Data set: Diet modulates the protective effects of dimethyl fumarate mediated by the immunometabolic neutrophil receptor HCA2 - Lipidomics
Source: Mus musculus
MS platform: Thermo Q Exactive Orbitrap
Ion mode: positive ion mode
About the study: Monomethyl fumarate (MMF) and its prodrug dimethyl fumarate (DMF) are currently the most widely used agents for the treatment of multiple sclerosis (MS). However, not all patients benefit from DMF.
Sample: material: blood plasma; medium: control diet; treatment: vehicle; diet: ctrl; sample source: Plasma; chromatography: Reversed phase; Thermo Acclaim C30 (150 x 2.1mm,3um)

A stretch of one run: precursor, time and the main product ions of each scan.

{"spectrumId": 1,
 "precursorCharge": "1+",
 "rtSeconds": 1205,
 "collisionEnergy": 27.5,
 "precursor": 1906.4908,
 "ms2": [[137.669, 209], [213.662, 237], [270.645, 261], [395.086, 260], [517.306, 294], [951.750, 999], [977.768, 661], [1072.771, 322]]}

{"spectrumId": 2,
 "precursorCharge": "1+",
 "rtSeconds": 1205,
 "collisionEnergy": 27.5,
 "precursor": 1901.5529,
 "ms2": [[191.552, 745], [203.277, 652], [593.378, 941], [1020.620, 999]]}

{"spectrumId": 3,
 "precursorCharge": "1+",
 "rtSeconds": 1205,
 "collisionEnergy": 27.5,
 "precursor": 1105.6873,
 "ms2": [[85.075, 146], [90.977, 999], [91.949, 531], [99.966, 123], [158.965, 937], [226.953, 233], [343.382, 135], [661.505, 159], [782.666, 136]]}

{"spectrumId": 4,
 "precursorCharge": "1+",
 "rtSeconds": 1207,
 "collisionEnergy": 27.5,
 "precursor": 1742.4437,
 "ms2": [[164.876, 77], [172.829, 76], [364.057, 106], [419.721, 114], [463.814, 111], [498.453, 121], [557.647, 106], [597.486, 144], [598.496, 128], [621.487, 164], [863.714, 569], [864.724, 147], [875.715, 381], [876.716, 228], [889.727, 262], [890.733, 190], [901.728, 999], [902.723, 581], [927.732, 149], [941.979, 135], [1421.837, 149]]}

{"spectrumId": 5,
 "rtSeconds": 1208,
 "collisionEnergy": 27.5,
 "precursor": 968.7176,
 "ms2": [[91.953, 999], [190.998, 203], [196.050, 216], [675.603, 250], [677.994, 227]]}

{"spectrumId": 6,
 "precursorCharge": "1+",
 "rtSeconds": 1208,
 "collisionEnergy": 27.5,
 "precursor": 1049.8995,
 "ms2": [[86.097, 59], [91.954, 62], [184.074, 999], [310.310, 42]]}

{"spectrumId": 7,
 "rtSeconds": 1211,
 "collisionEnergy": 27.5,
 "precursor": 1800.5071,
 "ms2": [[123.682, 129], [130.545, 126], [134.342, 127], [163.350, 144], [169.480, 139], [240.238, 147], [265.483, 172], [411.662, 214], [493.549, 199], [575.508, 999], [601.527, 199], [1642.098, 333], [1785.339, 342]]}

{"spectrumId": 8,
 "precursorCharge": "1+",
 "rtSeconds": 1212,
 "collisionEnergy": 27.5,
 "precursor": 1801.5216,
 "ms2": [[131.086, 149], [133.102, 205], [135.117, 148], [137.132, 67], [145.101, 102], [147.117, 101], [149.132, 91], [157.101, 68], [161.133, 112], [163.148, 71], [171.117, 117], [173.132, 65], [175.148, 106], [185.133, 95], [187.149, 63], [189.164, 96], [199.148, 68], [201.164, 79], [203.180, 400], [245.227, 78], [263.238, 150], [265.253, 102], [269.228, 278], [287.237, 185], [313.277, 225], [337.274, 434], [339.290, 240], [575.505, 999], [576.507, 364], [599.505, 193], [601.520, 931], [602.525, 254], [623.505, 303], [624.509, 82], [625.523, 236], [649.523, 77]]}

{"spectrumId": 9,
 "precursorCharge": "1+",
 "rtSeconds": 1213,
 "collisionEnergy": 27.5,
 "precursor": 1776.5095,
 "ms2": [[123.117, 77], [131.086, 72], [133.101, 111], [135.116, 48], [137.132, 43], [145.101, 51], [147.117, 65], [149.132, 41], [171.117, 62], [175.148, 54], [189.164, 50], [203.180, 228], [239.237, 71], [263.238, 78], [269.227, 141], [287.238, 87], [313.275, 289], [337.275, 253], [575.505, 999], [576.509, 258], [599.506, 210], [601.524, 54], [623.505, 132], [624.510, 110], [625.523, 43], [1069.821, 47], [1592.202, 48]]}

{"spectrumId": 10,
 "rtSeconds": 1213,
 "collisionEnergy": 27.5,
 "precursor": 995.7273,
 "ms2": [[91.949, 84], [91.955, 61], [103.083, 61], [601.522, 56], [623.505, 150], [645.482, 95], [647.499, 85], [927.746, 999]]}

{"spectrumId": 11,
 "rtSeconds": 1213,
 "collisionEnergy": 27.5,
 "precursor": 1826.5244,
 "ms2": [[130.115, 421], [158.827, 375], [165.308, 395], [182.313, 395], [190.586, 406], [193.916, 399], [251.658, 552], [262.068, 509], [292.438, 539], [575.508, 990], [601.529, 999], [867.960, 709], [1136.643, 755], [1294.292, 778]]}

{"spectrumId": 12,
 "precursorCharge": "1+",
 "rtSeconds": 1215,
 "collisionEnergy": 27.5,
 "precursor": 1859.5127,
 "ms2": [[140.578, 79], [171.874, 88], [173.403, 100], [214.778, 93], [233.679, 97], [276.167, 105], [345.461, 122], [417.218, 123], [623.509, 205], [645.489, 160], [927.741, 546], [928.756, 421], [953.758, 999], [954.765, 473], [979.776, 243], [1003.773, 260]]}

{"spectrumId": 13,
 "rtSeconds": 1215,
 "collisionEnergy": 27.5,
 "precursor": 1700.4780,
 "ms2": [[119.085, 101], [121.101, 127], [172.734, 120], [213.440, 135], [313.275, 204], [319.114, 154], [438.961, 183], [547.478, 663], [549.493, 609], [573.490, 381], [575.506, 999], [576.509, 472], [577.521, 202], [601.521, 285], [618.680, 212]]}

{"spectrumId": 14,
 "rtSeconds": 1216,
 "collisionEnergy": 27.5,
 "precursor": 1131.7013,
 "ms2": [[90.977, 872], [91.951, 999], [158.965, 650], [226.953, 413], [408.874, 195], [848.109, 187], [927.739, 230], [978.821, 226]]}

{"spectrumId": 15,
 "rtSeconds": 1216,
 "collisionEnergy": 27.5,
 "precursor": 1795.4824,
 "ms2": [[142.485, 231], [148.329, 297], [156.524, 302], [165.623, 268], [166.961, 298], [177.048, 247], [207.368, 262], [256.263, 321], [278.286, 299], [300.524, 331], [597.636, 425], [760.752, 447], [889.732, 640], [939.747, 999]]}

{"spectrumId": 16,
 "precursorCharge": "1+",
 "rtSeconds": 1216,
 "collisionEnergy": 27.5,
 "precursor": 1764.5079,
 "ms2": [[135.427, 288], [182.040, 385], [203.252, 370], [262.937, 440], [373.015, 451], [480.560, 476], [493.059, 438], [575.503, 564], [589.523, 999]]}

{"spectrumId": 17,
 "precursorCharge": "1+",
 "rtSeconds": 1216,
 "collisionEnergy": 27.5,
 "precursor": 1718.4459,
 "ms2": [[140.093, 351], [168.870, 430], [174.115, 415], [186.183, 421], [259.700, 525], [277.471, 517], [393.638, 657], [596.287, 654], [863.711, 645], [889.724, 999], [940.694, 761]]}

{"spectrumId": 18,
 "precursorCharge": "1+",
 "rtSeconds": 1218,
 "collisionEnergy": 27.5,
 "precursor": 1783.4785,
 "ms2": [[135.117, 44], [263.237, 45], [339.292, 45], [575.507, 93], [595.472, 47], [597.487, 153], [598.495, 55], [599.507, 118], [600.507, 106], [601.517, 226], [602.524, 181], [603.531, 94], [621.484, 104], [623.505, 244], [624.510, 95], [625.524, 53], [645.486, 192], [646.498, 93], [647.504, 85], [649.525, 49], [671.508, 78], [851.718, 91], [852.715, 56], [877.727, 437], [878.731, 255], [901.729, 497], [902.730, 348], [903.742, 425], [904.747, 187], [927.744, 999], [928.748, 614], [953.762, 433], [954.765, 248]]}

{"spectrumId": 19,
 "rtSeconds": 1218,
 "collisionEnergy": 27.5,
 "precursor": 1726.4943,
 "ms2": [[119.086, 92], [121.101, 133], [123.117, 112], [131.086, 76], [135.117, 127], [137.133, 60], [149.132, 60], [159.117, 52], [175.149, 52], [185.134, 60], [201.164, 89], [203.180, 160], [239.238, 84], [245.227, 100], [263.238, 125], [269.228, 101], [291.118, 52], [313.275, 222], [337.275, 140], [339.290, 96], [544.060, 51], [547.474, 139], [549.490, 342], [550.494, 130], [573.488, 451], [575.505, 999], [576.506, 282], [577.520, 247], [578.529, 108], [599.509, 185], [601.520, 391], [623.504, 120], [624.506, 79], [626.960, 67], [667.177, 63], [1514.425, 68]]}

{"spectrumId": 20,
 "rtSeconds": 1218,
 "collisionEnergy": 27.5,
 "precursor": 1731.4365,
 "ms2": [[121.101, 134], [123.117, 84], [135.117, 133], [137.132, 68], [149.133, 76], [245.227, 87], [263.238, 111], [264.241, 59], [265.254, 61], [549.491, 134], [550.494, 94], [573.492, 240], [574.494, 344], [575.503, 584], [576.510, 573], [577.514, 275], [578.518, 72], [595.475, 58], [597.489, 140], [599.504, 205], [600.507, 278], [601.519, 543], [602.524, 773], [603.527, 418], [604.532, 163], [623.505, 69], [645.490, 140], [851.714, 492], [852.719, 267], [875.709, 73], [877.731, 187], [901.729, 999], [902.735, 710], [903.748, 108], [927.744, 101], [928.748, 67]]}

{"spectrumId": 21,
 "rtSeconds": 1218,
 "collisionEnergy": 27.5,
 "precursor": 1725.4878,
 "ms2": [[121.101, 149], [123.117, 96], [135.117, 81], [145.914, 58], [151.149, 91], [161.133, 111], [203.179, 138], [269.227, 82], [287.238, 98], [299.060, 122], [313.274, 155], [317.202, 103], [337.275, 158], [361.266, 86], [547.471, 155], [549.490, 603], [573.487, 437], [575.506, 999], [577.526, 329], [597.487, 120], [599.505, 232], [601.522, 241], [623.510, 245], [754.770, 108], [992.602, 123]]}

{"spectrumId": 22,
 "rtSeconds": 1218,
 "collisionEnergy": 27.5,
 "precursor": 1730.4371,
 "ms2": [[121.102, 164], [123.117, 160], [135.117, 130], [137.132, 79], [149.133, 102], [161.132, 60], [163.148, 80], [175.148, 53], [237.222, 61], [239.237, 51], [245.228, 94], [246.230, 53], [263.238, 199], [264.242, 94], [265.254, 130], [266.255, 45], [337.275, 56], [339.290, 71], [340.293, 44], [549.490, 155], [550.493, 158], [551.499, 64], [573.490, 400], [574.493, 461], [575.504, 972], [576.508, 891], [577.512, 313], [599.505, 384], [600.509, 466], [601.520, 991], [602.524, 999], [603.527, 433], [604.533, 83], [645.493, 58], [851.710, 149], [901.730, 431]]}

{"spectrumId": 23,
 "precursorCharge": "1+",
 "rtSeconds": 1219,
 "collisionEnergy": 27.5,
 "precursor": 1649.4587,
 "ms2": [[344.424, 216], [475.955, 274], [523.475, 351], [547.475, 558], [548.479, 326], [549.492, 862], [573.492, 600], [574.498, 274], [575.506, 999], [576.513, 484], [601.526, 321], [861.924, 366], [1465.308, 320]]}

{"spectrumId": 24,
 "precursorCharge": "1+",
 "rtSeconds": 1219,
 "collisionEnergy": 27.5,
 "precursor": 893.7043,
 "ms2": [[85.091, 214], [91.952, 999], [372.284, 253], [862.509, 237]]}

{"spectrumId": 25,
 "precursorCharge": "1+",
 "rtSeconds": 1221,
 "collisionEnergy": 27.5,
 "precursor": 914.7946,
 "ms2": [[91.952, 723], [95.086, 180], [253.171, 133], [264.270, 999], [464.695, 135], [531.021, 133], [558.113, 151]]}

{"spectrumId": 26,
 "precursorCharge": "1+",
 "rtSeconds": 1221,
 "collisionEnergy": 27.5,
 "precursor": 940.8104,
 "ms2": [[82.083, 87], [91.951, 999], [190.054, 98], [215.173, 100], [264.270, 563], [354.378, 96], [418.683, 132], [580.262, 110]]}

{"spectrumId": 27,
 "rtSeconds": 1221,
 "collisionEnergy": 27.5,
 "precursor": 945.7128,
 "ms2": [[91.951, 109], [575.502, 92], [597.490, 132], [599.505, 68], [621.484, 104], [877.563, 42], [877.728, 999]]}

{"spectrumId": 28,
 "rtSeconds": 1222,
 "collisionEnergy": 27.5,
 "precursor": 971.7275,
 "ms2": [[81.070, 65], [91.950, 139], [599.504, 61], [601.521, 109], [621.487, 178], [623.503, 285], [903.571, 52], [903.744, 999]]}

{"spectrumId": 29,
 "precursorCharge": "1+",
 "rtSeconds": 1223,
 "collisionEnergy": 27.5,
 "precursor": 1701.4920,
 "ms2": [[121.102, 63], [123.117, 76], [135.117, 48], [137.132, 42], [239.237, 52], [245.227, 50], [263.238, 123], [547.472, 65], [549.490, 270], [550.493, 109], [573.490, 295], [574.492, 102], [575.505, 999], [576.509, 358], [577.517, 51], [599.505, 393], [600.509, 141], [601.520, 123], [602.522, 55]]}

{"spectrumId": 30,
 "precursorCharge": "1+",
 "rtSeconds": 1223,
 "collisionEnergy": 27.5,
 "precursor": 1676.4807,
 "ms2": [[157.939, 67], [173.006, 61], [191.936, 81], [247.971, 73], [341.324, 96], [379.528, 92], [445.811, 104], [466.793, 100], [547.475, 181], [549.490, 285], [573.489, 137], [575.503, 999], [576.510, 279], [599.504, 238], [874.938, 117], [1098.631, 117]]}

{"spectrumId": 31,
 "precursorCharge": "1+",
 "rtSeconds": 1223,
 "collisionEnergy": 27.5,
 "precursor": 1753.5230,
 "ms2": [[121.102, 105], [123.117, 102], [133.102, 49], [135.117, 86], [137.133, 50], [149.133, 68], [161.133, 56], [163.149, 61], [175.149, 53], [239.237, 42], [245.227, 73], [263.238, 201], [265.253, 76], [319.264, 55], [337.274, 61], [339.291, 47], [573.490, 63], [575.505, 843], [576.508, 252], [599.505, 962], [600.509, 326], [601.521, 999], [602.524, 313], [603.537, 68]]}

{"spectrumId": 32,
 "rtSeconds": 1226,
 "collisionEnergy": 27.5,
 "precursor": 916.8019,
 "ms2": [[91.954, 56], [264.269, 999], [390.374, 48], [612.610, 174]]}

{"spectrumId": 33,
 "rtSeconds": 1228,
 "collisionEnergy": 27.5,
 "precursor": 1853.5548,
 "ms2": [[131.086, 166], [135.117, 169], [185.929, 145], [247.099, 180], [265.253, 331], [358.496, 199], [577.518, 999], [603.541, 719], [623.507, 370], [649.527, 700], [751.344, 241], [779.389, 255], [903.752, 704], [904.761, 351], [928.764, 274], [929.757, 472], [1177.609, 269]]}

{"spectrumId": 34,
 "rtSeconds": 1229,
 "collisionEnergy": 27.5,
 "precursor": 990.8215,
 "ms2": [[91.949, 961], [91.954, 999], [135.003, 814], [155.067, 508], [159.182, 534], [232.997, 500], [263.755, 448], [314.324, 498], [395.311, 470], [461.256, 447], [487.816, 465], [985.036, 678]]}

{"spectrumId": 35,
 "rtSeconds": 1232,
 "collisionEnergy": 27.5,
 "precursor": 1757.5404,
 "ms2": [[121.101, 210], [129.206, 129], [135.117, 131], [151.293, 117], [152.898, 113], [155.963, 126], [162.497, 124], [167.330, 137], [181.660, 150], [209.374, 172], [211.121, 160], [239.480, 149], [292.668, 212], [353.849, 188], [440.003, 185], [574.498, 321], [575.505, 499], [576.512, 549], [577.520, 366], [599.506, 337], [600.512, 485], [601.517, 616], [602.526, 475], [603.529, 353], [604.538, 260], [645.489, 302], [647.258, 200], [851.728, 263], [877.733, 679], [878.743, 243], [901.733, 952], [902.737, 401], [903.745, 518], [927.738, 999], [928.757, 576], [982.533, 251]]}

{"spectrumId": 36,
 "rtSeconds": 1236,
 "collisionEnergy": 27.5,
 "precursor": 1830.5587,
 "ms2": [[131.085, 126], [133.101, 175], [135.117, 157], [143.085, 94], [168.345, 81], [171.116, 114], [203.179, 209], [247.242, 120], [265.254, 263], [269.227, 109], [287.237, 166], [293.226, 135], [313.275, 137], [339.290, 185], [355.962, 122], [404.511, 140], [577.520, 934], [578.529, 257], [599.513, 150], [601.511, 148], [603.533, 999], [604.547, 195], [607.235, 146], [625.517, 259], [649.522, 241], [651.535, 228], [828.287, 150]]}

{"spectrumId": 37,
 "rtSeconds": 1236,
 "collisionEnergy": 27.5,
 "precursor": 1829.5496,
 "ms2": [[126.334, 106], [135.117, 142], [171.116, 126], [203.180, 168], [230.819, 175], [265.255, 197], [282.379, 174], [283.575, 153], [283.982, 179], [330.974, 186], [339.288, 245], [385.627, 174], [529.686, 216], [577.520, 999], [598.772, 280], [603.536, 807], [649.524, 333], [651.545, 260], [1109.161, 226], [1445.861, 270]]}

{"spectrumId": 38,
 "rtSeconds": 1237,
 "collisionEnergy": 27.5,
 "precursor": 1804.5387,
 "ms2": [[126.384, 109], [132.005, 119], [133.102, 158], [183.322, 140], [187.534, 158], [217.826, 142], [269.226, 181], [269.432, 164], [339.291, 225], [577.519, 999], [578.528, 275], [599.503, 224], [603.539, 241]]}

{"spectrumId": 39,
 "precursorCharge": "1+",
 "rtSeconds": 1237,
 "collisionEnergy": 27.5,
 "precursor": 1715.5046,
 "ms2": [[339.291, 41], [575.508, 46], [577.524, 79], [578.521, 44], [599.505, 155], [600.511, 44], [621.491, 81], [625.521, 44], [647.504, 165], [648.512, 70], [834.758, 185], [835.764, 120], [903.744, 999], [904.748, 794]]}

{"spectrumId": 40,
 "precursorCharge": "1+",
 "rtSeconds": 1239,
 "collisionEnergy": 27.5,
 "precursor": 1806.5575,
 "ms2": [[131.086, 107], [133.101, 226], [135.117, 220], [143.086, 83], [147.118, 79], [149.133, 112], [161.133, 76], [171.117, 91], [175.149, 125], [187.149, 77], [189.165, 84], [199.150, 82], [201.165, 155], [203.180, 317], [239.238, 99], [265.254, 210], [269.228, 235], [287.238, 138], [294.987, 74], [313.276, 94], [339.291, 444], [372.226, 77], [408.694, 77], [575.510, 264], [577.520, 999], [578.526, 252], [582.404, 85], [592.219, 82], [599.509, 169], [601.525, 221], [602.529, 108], [603.535, 840], [604.544, 206], [625.522, 562], [627.537, 152], [651.542, 254]]}
